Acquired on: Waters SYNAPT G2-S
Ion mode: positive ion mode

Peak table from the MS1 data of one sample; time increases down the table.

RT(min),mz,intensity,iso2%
0.45,816.6592,6.3e2,-
0.45,459.2751,4.8e2,-
0.53,841.6684,1.2e3,-
0.53,318.7184,4.8e2,-
0.53,776.5695,4.3e2,-
0.53,707.4784,4.3e2,-
0.58,509.3540,5.5e2,-
0.58,459.3036,5.0e2,-
0.58,846.7056,4.7e2,-
0.58,175.1447,3.4e2,-
0.58,136.0622,3.3e2,-
0.64,349.3281,4.5e2,-
0.64,751.5671,4.0e2,-
0.64,775.6108,3.7e2,-
0.64,323.1281,3.3e2,-
0.72,805.4254,4.5e2,-
0.72,707.5011,3.5e2,-
0.72,693.1808,3.5e2,-
0.78,170.1660,6.2e2,-
0.78,830.6760,6.1e2,-
0.78,343.2988,5.4e2,-
0.78,281.1001,4.2e2,-
0.78,393.2992,4.0e2,-
0.78,135.1211,3.9e2,-
0.78,799.6230,3.9e2,-
0.78,788.5901,3.6e2,-
0.78,732.1361,3.6e2,-
0.78,363.7072,3.4e2,-
0.78,468.5791,3.4e2,-
0.78,376.3528,3.3e2,-
0.86,813.6430,6.9e2,-
0.86,761.5974,6.1e2,-
0.86,103.9560,4.6e2,-
0.86,828.6504,3.9e2,-
0.92,614.1780,9.8e2,-
0.92,782.1569,7.8e2,-
0.92,230.1494,7.4e2,-
0.92,365.2744,5.6e2,-
0.92,840.6513,4.0e2,-
0.92,749.5206,3.8e2,-
0.92,343.0151,3.3e2,-
1.00,816.6493,9.8e2,-
1.00,832.6765,7.5e2,-
1.00,750.5473,6.6e2,-
1.00,621.3921,6.5e2,-
1.00,839.6367,6.2e2,-
1.00,705.4953,5.3e2,-
1.00,497.5977,5.1e2,-
1.00,847.6942,4.9e2,-
1.00,334.6930,4.2e2,-
1.00,731.5286,3.9e2,-
1.06,402.3560,1.0e3,-
1.06,844.6818,8.0e2,-
1.06,454.6027,5.4e2,-
1.06,290.2064,4.9e2,-
1.06,411.1831,3.6e2,-
1.12,801.6377,6.9e2,-
1.12,282.0485,6.7e2,-
1.12,240.9873,5.7e2,-
1.12,822.7419,4.2e2,-
1.12,732.5317,4.1e2,-
1.12,815.6221,4.0e2,-
1.12,359.2379,3.9e2,-
1.12,247.0938,3.7e2,-
1.26,483.1758,7.0e2,-
1.26,773.5725,6.5e2,-
1.34,186.1849,1.2e3,-
1.34,210.1848,1.1e3,-
1.34,119.0859,1.0e3,-
1.34,175.1473,1.0e3,-
1.34,329.2107,1.0e3,-
1.34,590.4132,8.9e2,-
1.40,468.3847,1.1e3,-
1.40,679.4304,8.8e2,-
1.40,585.2819,8.3e2,-
1.40,184.1690,7.6e2,-
1.40,331.1511,7.2e2,-
1.40,505.1025,6.5e2,-
1.40,178.1228,5.8e2,-
1.49,327.2028,7.6e2,-
1.55,136.9404,7.4e2,-
1.55,539.1599,5.6e2,-
1.61,335.1240,1.0e3,-
1.61,268.2991,9.2e2,-
1.61,341.3521,7.8e2,-
1.61,103.9563,7.0e2,-
1.61,708.1281,6.7e2,-
1.69,781.1552,1.2e3,-
1.69,461.1967,8.0e2,-
1.69,237.1972,7.2e2,-
1.69,822.7478,6.9e2,-
1.69,523.4704,6.2e2,-
1.69,240.8658,4.8e2,-
1.75,845.6996,1.2e3,-
1.75,831.6713,9.4e2,-
1.75,551.5047,8.7e2,-
1.75,509.3622,8.2e2,-
1.75,603.5346,7.2e2,-
1.75,362.3676,7.0e2,-
1.75,519.1376,6.4e2,-
1.83,787.6106,9.8e2,-
1.83,699.3960,8.3e2,-
1.83,814.6299,7.8e2,-
1.83,241.2716,7.7e2,-
1.83,374.3408,6.3e2,-
1.83,577.5212,4.6e2,-
1.89,280.1916,1.0e3,-
1.89,323.1956,1.0e3,-
1.89,256.9642,8.8e2,-
1.89,290.2076,8.2e2,-
1.89,639.3130,7.6e2,-
1.89,170.1289,5.7e2,-
1.89,211.1814,4.8e2,-
1.89,376.9302,4.6e2,-
1.89,709.4491,4.5e2,-
1.97,170.1655,1.2e3,-
1.97,116.0711,1.0e3,-
1.97,224.1278,1.0e3,-
1.97,842.6779,5.9e2,-
1.97,240.9865,5.5e2,-
1.97,815.6175,5.0e2,-
2.03,322.2113,1.1e3,-
2.03,827.6469,1.0e3,-
2.03,844.6912,7.0e2,-
2.03,665.4503,5.8e2,-
2.03,832.6983,5.1e2,-
2.03,480.2775,4.7e2,-
2.03,225.1604,4.3e2,-
2.09,100.0759,4.3e2,-
2.09,105.0697,3.5e2,-
2.09,703.4931,3.4e2,-
2.09,459.3074,3.0e2,-
2.17,817.6799,8.0e2,-
2.17,426.1384,7.3e2,-
2.17,829.6788,6.7e2,-
2.17,380.2932,4.5e2,-
2.17,796.7363,4.5e2,-
2.23,734.5304,5.5e2,-
2.23,707.4812,2.7e2,-
2.31,723.5026,1.1e3,-
2.31,830.6655,9.8e2,-
2.31,668.6146,8.8e2,-
2.31,311.2941,7.0e2,-
2.31,813.6387,6.8e2,-
2.31,283.2631,6.2e2,-
2.31,752.2216,6.0e2,-
2.31,706.4986,5.7e2,-
2.31,775.6235,5.6e2,-
2.31,759.5758,5.1e2,-
2.31,549.4835,4.7e2,-
2.37,839.6196,8.3e2,-
2.37,208.1532,6.3e2,-
2.37,837.6107,6.2e2,-
2.37,170.1368,5.8e2,-
2.37,811.6008,5.2e2,-
2.37,575.4975,4.0e2,-
2.37,666.5973,3.8e2,-
2.45,804.6498,8.2e2,-
2.45,832.6759,7.1e2,-
2.45,745.5474,6.9e2,-
2.45,631.1135,6.2e2,-
2.45,827.6353,5.2e2,-
2.45,808.7367,4.4e2,-
2.45,689.1902,4.0e2,-
2.45,819.6617,3.9e2,-
2.45,318.7195,3.4e2,-
2.51,707.1374,7.7e2,-
2.51,376.3558,6.8e2,-
2.51,790.6387,5.5e2,-
2.51,828.6519,5.1e2,-
2.51,709.1267,4.4e2,-
2.51,685.4238,4.0e2,-
2.51,175.1455,3.9e2,-
2.56,731.1323,1.2e3,-
2.56,816.6495,9.3e2,-
2.56,832.6858,7.4e2,-
2.56,462.2661,6.8e2,-
2.56,504.1020,6.6e2,-
2.56,237.1589,6.3e2,-
2.56,717.5104,5.0e2,-
2.56,635.4165,4.1e2,-
2.56,776.5657,3.6e2,-
2.65,374.3385,6.9e2,-
2.65,153.1388,5.9e2,-
2.65,759.5675,5.4e2,-
2.65,193.1451,5.3e2,-
2.65,773.5714,5.0e2,-
2.65,315.1775,5.0e2,-
2.65,611.3540,4.9e2,-
2.65,810.7473,4.9e2,-
2.65,233.1626,4.7e2,-
2.65,454.2105,4.2e2,-
2.65,509.4547,3.8e2,-
2.65,215.8442,3.6e2,-
2.65,481.6196,3.5e2,-
2.70,603.5264,8.1e2,-
2.70,429.0929,7.8e2,-
2.70,523.5994,5.6e2,-
2.70,840.6483,5.6e2,-
2.70,327.2028,5.5e2,-
2.70,182.1724,3.8e2,-
2.70,345.1667,3.8e2,-
2.70,836.7648,3.7e2,-
2.79,845.6794,1.0e3,-
2.79,710.1990,7.0e2,-
2.79,517.3487,6.0e2,-
2.79,629.3052,5.1e2,-
2.79,830.6485,4.7e2,-
2.79,287.7781,4.1e2,-
2.79,777.5650,3.9e2,-
2.79,470.5771,3.7e2,-
2.79,289.7766,3.7e2,-
2.79,270.3156,3.1e2,-
2.84,585.2861,9.6e2,-
2.84,629.3137,8.1e2,-
2.84,813.6340,5.9e2,-
2.84,732.1416,5.0e2,-
2.84,383.2517,4.8e2,-
2.84,512.4139,4.1e2,-
2.84,250.1917,4.0e2,-
2.92,343.0724,6.9e2,-
2.92,504.1071,6.8e2,-
2.92,213.8469,6.2e2,-
2.92,814.6376,6.1e2,-
2.92,301.0746,5.5e2,-
2.92,802.6342,5.4e2,-
2.92,371.3257,5.0e2,-
2.92,838.2229,4.4e2,-
2.92,746.5566,4.2e2,-
2.92,833.6834,4.1e2,-
2.92,699.4029,3.8e2,-
2.98,453.2138,1.2e3,-
2.98,298.9202,9.6e2,-
2.98,186.1852,5.8e2,-
2.98,256.2626,5.8e2,-
2.98,732.5386,5.6e2,-
2.98,347.3143,5.0e2,-
2.98,476.3034,4.4e2,-
2.98,761.3859,3.9e2,-
2.98,659.4798,3.5e2,-
3.04,665.4602,5.3e2,-
3.04,376.9305,5.0e2,-
3.04,479.6250,4.9e2,-
3.04,753.4747,4.8e2,-
3.04,158.1547,4.4e2,-
3.04,844.6642,3.8e2,-
3.04,211.1812,3.8e2,-
3.12,219.1874,8.8e2,-
3.12,410.1852,7.5e2,-
3.12,509.3599,7.3e2,-
3.12,283.0475,5.3e2,-
3.12,101.9503,4.7e2,-
3.12,410.2885,4.0e2,-
3.12,264.1960,4.0e2,-
3.12,193.1697,3.6e2,-
3.12,452.6056,3.0e2,-
3.12,411.1807,2.9e2,-
3.18,829.6734,9.6e2,-
3.18,844.6914,8.7e2,-
3.18,783.1431,6.8e2,-
3.18,818.6551,5.5e2,-
3.18,703.4986,4.8e2,-
3.18,431.3909,4.5e2,-
3.18,820.7296,4.1e2,-
3.18,389.3975,3.5e2,-
3.26,230.1511,9.0e2,-
3.26,760.5764,7.8e2,-
3.26,320.7158,7.3e2,-
3.26,631.1080,6.8e2,-
3.26,405.2233,5.5e2,-
3.26,283.1742,5.4e2,-
3.26,789.6459,4.9e2,-
3.26,135.1210,4.8e2,-
3.26,348.1572,3.9e2,-
3.26,601.5169,3.6e2,-
3.26,675.2604,3.5e2,-
3.32,375.2129,1.2e3,-
3.32,603.5219,8.0e2,-
3.32,199.1807,7.4e2,-
3.32,139.1233,7.2e2,-
3.32,847.6982,6.3e2,-
3.32,152.1072,6.2e2,-
3.32,240.8658,6.0e2,-
3.32,262.7571,5.9e2,-
3.32,280.1905,5.3e2,-
3.32,814.6147,5.2e2,-
3.32,326.9652,5.0e2,-
3.32,810.7482,4.9e2,-
3.32,336.6916,4.6e2,-
3.32,347.7342,4.2e2,-
3.32,516.5389,4.2e2,-
3.32,830.6217,3.6e2,-
3.32,399.3564,3.0e2,-
3.40,614.1780,1.1e3,-
3.40,668.6176,1.0e3,-
3.40,688.2081,8.4e2,-
3.40,357.0670,6.6e2,-
3.40,817.6778,6.5e2,-
3.40,366.1624,6.4e2,-
3.40,561.3696,5.4e2,-
3.40,359.2391,5.0e2,-
3.40,416.0363,4.5e2,-
3.40,251.0464,4.4e2,-
3.40,847.7054,3.9e2,-
3.40,564.3519,3.5e2,-
3.46,708.1242,7.4e2,-
3.46,816.6611,7.2e2,-
3.46,381.1090,6.1e2,-
3.46,549.4864,5.6e2,-
3.46,794.7211,5.0e2,-
3.46,759.5727,4.9e2,-
3.46,320.2940,4.7e2,-
3.46,519.1327,4.2e2,-
3.52,305.1566,1.2e3,-
3.52,815.6382,1.2e3,-
3.52,781.1588,9.2e2,-
3.52,811.5859,6.5e2,-
3.52,842.6741,6.5e2,-
3.52,141.9131,6.3e2,-
3.52,329.1934,4.8e2,-
3.52,761.5603,4.6e2,-
3.52,431.0849,4.5e2,-
3.52,380.2940,4.3e2,-
3.52,762.5651,4.3e2,-
3.52,608.3947,4.2e2,-
3.52,485.2978,3.7e2,-
3.52,327.0766,3.6e2,-
3.52,790.5972,3.4e2,-
3.52,709.4450,3.4e2,-
3.60,575.4970,6.1e2,-
3.60,520.3330,5.5e2,-
3.60,176.1069,5.2e2,-
3.60,414.2675,4.5e2,-
3.60,260.7599,3.3e2,-
3.66,752.2329,1.2e3,-
3.66,815.6583,1.0e3,-
3.66,366.1586,7.2e2,-
3.66,400.2331,5.2e2,-
3.66,136.0624,4.9e2,-
3.66,271.1510,4.9e2,-
3.66,717.5093,4.6e2,-
3.66,318.7197,4.3e2,-
3.66,750.5143,3.7e2,-
3.66,838.6151,3.6e2,-
3.74,429.0829,7.3e2,-
3.74,483.1774,5.6e2,-
3.74,401.2670,5.4e2,-
3.74,504.1108,5.1e2,-
3.74,759.5823,3.8e2,-
3.74,238.1810,3.7e2,-
3.74,389.1911,3.4e2,-
3.74,621.3619,3.1e2,-
3.80,457.2708,1.1e3,-
3.80,841.6545,9.8e2,-
3.80,763.2178,9.0e2,-
3.80,309.2203,8.5e2,-
3.80,787.6061,7.0e2,-
3.80,577.5178,6.6e2,-
3.80,733.5378,6.3e2,-
3.80,611.3539,5.9e2,-
3.80,483.2185,5.2e2,-
3.80,840.6363,4.6e2,-
3.80,805.4078,4.0e2,-
3.80,313.3237,3.9e2,-
3.80,773.5958,3.6e2,-
3.88,835.5926,8.2e2,-
3.88,519.1375,5.9e2,-
3.88,503.3302,5.5e2,-
3.88,241.2706,5.4e2,-
3.88,731.5329,4.9e2,-
3.88,158.0128,4.8e2,-
3.88,523.6008,3.8e2,-
3.88,326.9634,3.7e2,-
3.88,615.1808,3.2e2,-
3.94,522.5901,8.7e2,-
3.94,209.1665,8.4e2,-
3.94,732.5390,6.8e2,-
3.94,473.3185,6.4e2,-
3.94,801.6173,6.4e2,-
3.94,237.1598,6.3e2,-
3.94,564.3594,5.3e2,-
3.94,125.1076,5.0e2,-
4.00,347.1829,1.1e3,-
4.00,782.1553,9.2e2,-
4.00,184.1806,8.5e2,-
4.00,843.6952,8.3e2,-
4.00,827.6549,7.9e2,-
4.00,841.6776,7.6e2,-
4.00,789.5996,6.5e2,-
4.00,830.6791,5.9e2,-
4.00,708.1298,5.5e2,-
4.00,803.6288,5.5e2,-
4.00,410.2844,5.1e2,-
4.00,296.2912,4.6e2,-
4.00,785.5978,4.4e2,-
4.00,459.3054,4.4e2,-
4.00,498.2389,3.4e2,-
4.08,723.5125,7.4e2,-
4.08,832.6738,7.2e2,-
4.08,268.2993,6.4e2,-
